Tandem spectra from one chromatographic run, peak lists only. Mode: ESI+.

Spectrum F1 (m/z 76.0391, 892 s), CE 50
48.5895 64
76.0395 100

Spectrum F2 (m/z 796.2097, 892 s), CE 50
568.3859 100
600.1425 100

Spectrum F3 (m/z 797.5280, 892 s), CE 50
553.3165 55
592.3159 36
624.6673 42
654.3566 100
727.3977 53
767.4421 68

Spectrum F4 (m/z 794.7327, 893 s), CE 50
86.1346 60
110.0715 100
227.6259 69

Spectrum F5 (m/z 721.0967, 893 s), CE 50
423.6533 87
442.4478 83
465.2631 91
490.7932 85
542.4366 100
628.2048 98
628.3417 82
655.3530 85
668.4772 81
679.6715 83
700.4183 97
701.3929 98
715.1185 91

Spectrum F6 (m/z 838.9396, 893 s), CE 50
110.0715 100
120.0807 41
123.0945 38
129.1021 50
137.1423 37
165.9988 35
166.7978 36
608.6384 40

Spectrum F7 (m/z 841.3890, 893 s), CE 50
445.2013 23
466.2835 19
467.1893 41
477.2597 16
484.2864 31
486.2631 17
524.2432 27
538.2261 29
553.3112 53
607.3477 29
610.3173 22
616.3144 19
637.3320 23
654.3582 100
655.3593 47
656.3708 31
656.8577 25
693.3866 33
727.3831 21
742.4058 35
767.4478 98
768.4446 38
772.4301 29
772.9243 39
773.4354 29
786.4250 30
820.4985 30

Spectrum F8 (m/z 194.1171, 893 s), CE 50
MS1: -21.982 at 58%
58.0653 22
95.0165 10
107.0493 21
135.0441 100
194.1171 69

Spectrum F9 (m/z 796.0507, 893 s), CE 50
84.0809 58
86.0966 43
95.1134 33
110.0716 100
120.0813 44
126.8707 35
205.8671 34
587.9314 40

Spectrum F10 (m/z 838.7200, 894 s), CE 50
110.0713 100
120.0803 40
290.1235 35
314.0778 37

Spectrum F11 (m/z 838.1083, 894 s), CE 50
110.0711 99
124.1570 100
183.2373 81
358.0607 86

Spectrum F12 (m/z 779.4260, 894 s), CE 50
477.0836 100

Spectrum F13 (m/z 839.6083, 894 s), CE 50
110.0712 100
120.0818 35
443.2362 36
506.3488 30

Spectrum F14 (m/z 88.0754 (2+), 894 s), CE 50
43.0178 18
49.0760 10
51.5236 9
70.0652 48
88.0756 100
93.8458 8
152.2403 9
173.2068 10

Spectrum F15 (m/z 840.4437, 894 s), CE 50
620.5147 92
835.0984 100

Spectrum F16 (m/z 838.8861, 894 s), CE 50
110.0711 100
144.5658 53
230.6860 50
272.4139 54
406.1997 55
449.5902 54

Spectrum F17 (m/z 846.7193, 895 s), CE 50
844.3288 100

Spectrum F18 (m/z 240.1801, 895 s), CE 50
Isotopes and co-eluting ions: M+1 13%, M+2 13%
50.4093 68
53.2505 62
71.3304 78
91.0646 76
116.8165 69
124.9331 65
136.2422 64
140.4806 68
185.1120 100

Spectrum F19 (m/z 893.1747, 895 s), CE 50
524.2523 100
589.8383 69
589.9598 66
654.3547 83
767.4407 71
822.9221 71
840.4205 59
893.1848 98

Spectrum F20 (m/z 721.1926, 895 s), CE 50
721.5391 100
1037.2333 66
1084.8324 54

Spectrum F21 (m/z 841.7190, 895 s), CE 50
425.2144 17
467.1892 45
524.2593 23
553.3113 42
593.3453 26
636.8481 31
654.3604 86
678.3792 23
693.3912 25
706.3818 22
749.4386 33
767.4400 100
768.4435 41
772.4247 33
775.4161 20
791.4260 24
807.4170 22
808.4299 27
820.4796 31

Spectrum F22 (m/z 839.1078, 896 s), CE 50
110.0716 100
205.8213 39
243.7802 36

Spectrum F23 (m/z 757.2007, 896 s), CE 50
455.9335 63
555.3090 68
577.3063 55
654.3497 100
740.8576 80

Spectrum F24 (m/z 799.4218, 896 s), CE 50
958.9482 77
1093.5836 89
1102.9149 100
1466.8191 89
4248.0273 89

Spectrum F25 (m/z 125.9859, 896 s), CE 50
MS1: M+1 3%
49.3646 58
81.8193 73
84.9597 72
87.1405 56
108.0443 100

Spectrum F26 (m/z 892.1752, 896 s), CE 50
512.6660 100

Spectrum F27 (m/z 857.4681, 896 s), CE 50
1452.6785 78
1920.6071 80
3004.3030 100

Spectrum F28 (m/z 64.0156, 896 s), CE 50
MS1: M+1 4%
41.4328 100
55.5849 95
60.1599 96
61.4800 97

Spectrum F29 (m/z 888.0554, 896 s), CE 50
110.0712 100
128.9247 43
129.1023 64
365.2269 45
438.4842 50
610.2555 48

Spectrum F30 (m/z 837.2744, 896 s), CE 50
91.3267 64
110.0710 94
122.7709 74
129.1022 90
228.4342 100

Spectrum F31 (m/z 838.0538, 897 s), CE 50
91.4494 64
228.4265 100
422.7314 57
744.8384 61
781.8124 60

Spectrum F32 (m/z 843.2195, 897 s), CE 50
466.2669 77
654.3691 89
767.4289 100

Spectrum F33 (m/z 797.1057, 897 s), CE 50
457.2641 30
466.2772 30
467.1877 52
538.2272 50
546.2652 33
553.3088 76
590.3115 34
592.3116 37
636.8503 38
637.3168 45
654.3583 98
655.3617 52
749.4431 64
767.4491 100
768.4443 62
778.4122 45

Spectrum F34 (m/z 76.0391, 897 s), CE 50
45.1849 85
53.9938 100
64.1583 92
68.2271 83

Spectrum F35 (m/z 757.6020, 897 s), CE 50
604.1873 93
713.8510 100

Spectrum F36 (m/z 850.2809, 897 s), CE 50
409.6606 82
431.6053 95
468.7552 79
477.7262 79
484.2191 73
484.3614 85
491.7899 83
502.8085 82
559.4064 97
565.1577 91
566.1763 86
592.2803 79
608.9933 86
634.4341 83
657.7150 98
673.7925 100
687.9708 92
706.4371 82
719.7246 91
728.2573 82
736.4822 88
770.4838 94
801.5305 100
828.8455 93

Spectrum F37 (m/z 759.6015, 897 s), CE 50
467.1891 100

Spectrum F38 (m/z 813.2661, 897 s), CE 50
110.0712 100
118.0874 66
338.1656 59
452.7171 58

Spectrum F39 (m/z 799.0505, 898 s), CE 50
691.6229 69
693.7269 77
718.0116 74
767.4377 100

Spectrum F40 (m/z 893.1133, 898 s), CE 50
524.2455 87
852.5543 100

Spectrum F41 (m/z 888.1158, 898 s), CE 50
110.0712 100
120.0814 41
170.1272 38
265.2026 41
874.9772 39

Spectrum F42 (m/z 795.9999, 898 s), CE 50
84.0807 56
86.0959 47
110.0710 100
127.8288 29
129.1022 37
355.3550 34
363.9968 34

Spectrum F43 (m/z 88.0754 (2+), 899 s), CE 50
43.0178 25
49.1844 8
59.4085 10
70.0650 56
83.9415 8
88.0755 100
94.8299 8
103.1012 8
165.6162 7

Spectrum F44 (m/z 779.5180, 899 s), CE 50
942.0420 100
1364.2362 96

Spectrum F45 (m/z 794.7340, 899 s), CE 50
83.1573 57
86.1272 58
99.2214 60
103.4974 60
116.7095 57
146.2836 61
205.4627 56
228.4288 100
262.7897 57

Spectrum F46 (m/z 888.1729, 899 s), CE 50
110.0716 100
145.8990 45
278.1939 50
555.8804 50

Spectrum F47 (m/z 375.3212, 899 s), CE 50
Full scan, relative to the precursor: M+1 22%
65.8658 80
70.7195 86
81.8848 79
91.2992 78
99.3167 100
99.5014 78
110.6611 83
112.8774 76

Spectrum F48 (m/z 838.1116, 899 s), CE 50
94.1400 81
110.0714 100
164.0041 96

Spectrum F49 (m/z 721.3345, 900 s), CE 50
734.9000 84
2165.9736 84
3770.1155 100

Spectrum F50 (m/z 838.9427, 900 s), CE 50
110.0712 100
110.5698 52
129.1025 67
130.6072 51
228.4298 62

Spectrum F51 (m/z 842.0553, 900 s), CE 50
654.3584 93
749.4410 44
767.4498 100
797.4332 49

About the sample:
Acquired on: Thermo Orbitrap Exploris 240
Run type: pooled QC
Sample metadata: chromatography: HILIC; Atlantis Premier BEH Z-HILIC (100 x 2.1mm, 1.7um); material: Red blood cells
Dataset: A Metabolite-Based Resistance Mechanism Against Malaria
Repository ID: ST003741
